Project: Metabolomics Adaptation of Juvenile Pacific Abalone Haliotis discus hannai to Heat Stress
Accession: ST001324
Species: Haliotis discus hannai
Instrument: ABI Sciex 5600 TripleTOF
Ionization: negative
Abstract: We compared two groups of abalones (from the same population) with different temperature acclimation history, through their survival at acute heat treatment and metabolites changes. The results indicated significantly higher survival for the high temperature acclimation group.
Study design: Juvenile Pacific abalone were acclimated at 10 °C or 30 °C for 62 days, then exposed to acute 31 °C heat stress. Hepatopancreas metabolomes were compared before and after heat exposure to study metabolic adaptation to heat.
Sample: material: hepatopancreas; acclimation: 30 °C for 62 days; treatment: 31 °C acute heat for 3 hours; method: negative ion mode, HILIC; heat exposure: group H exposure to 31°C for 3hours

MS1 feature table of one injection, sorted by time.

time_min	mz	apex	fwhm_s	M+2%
0.85	198.048	1.6e3	4	-
0.85	442.246	1.5e3	4	-
0.85	151.046	1.4e3	5	-
0.87	143.114	5.3e3	8	-
0.87	237.997	3.7e3	3	-
0.87	290.116	3.0e3	5	-
0.87	137.993	2.7e3	7	-
0.87	416.156	2.5e3	5	-
0.87	224.093	2.2e3	6	-
0.87	97.952	1.7e3	6	-
0.87	167.116	1.5e3	3	-
0.88	415.240	1.0e4	3	-
0.88	509.252	9.5e3	3	-
0.88	445.289	9.3e3	3	-
0.88	478.239	9.2e3	3	-
0.88	158.067	7.4e3	10	-
0.88	148.046	7.0e3	5	-
0.88	451.219	5.3e3	3	-
0.88	506.252	5.2e3	3	-
0.88	199.037	4.5e3	5	-
0.88	371.214	4.5e3	3	-
0.88	271.242	3.9e3	6	-
0.88	539.229	3.4e3	3	-
0.88	240.970	2.8e3	3	-
0.88	169.095	2.4e3	5	-
0.88	300.052	1.7e3	6	-
0.89	276.104	7.4e3	5	-
0.89	204.007	6.1e3	4	-
0.89	123.984	5.9e3	7	-
0.89	106.985	5.2e3	5	-
0.89	173.046	5.0e3	5	-
0.89	272.175	3.2e3	2	-
0.89	330.186	2.8e3	12	-
0.89	349.089	2.0e3	3	-
0.89	63.995	1.6e3	6	-
0.90	234.996	5.1e3	5	-
0.90	390.287	3.2e3	10	-
0.90	229.049	2.1e3	5	-
0.90	266.958	1.8e3	7	-
0.90	243.208	1.7e3	5	-
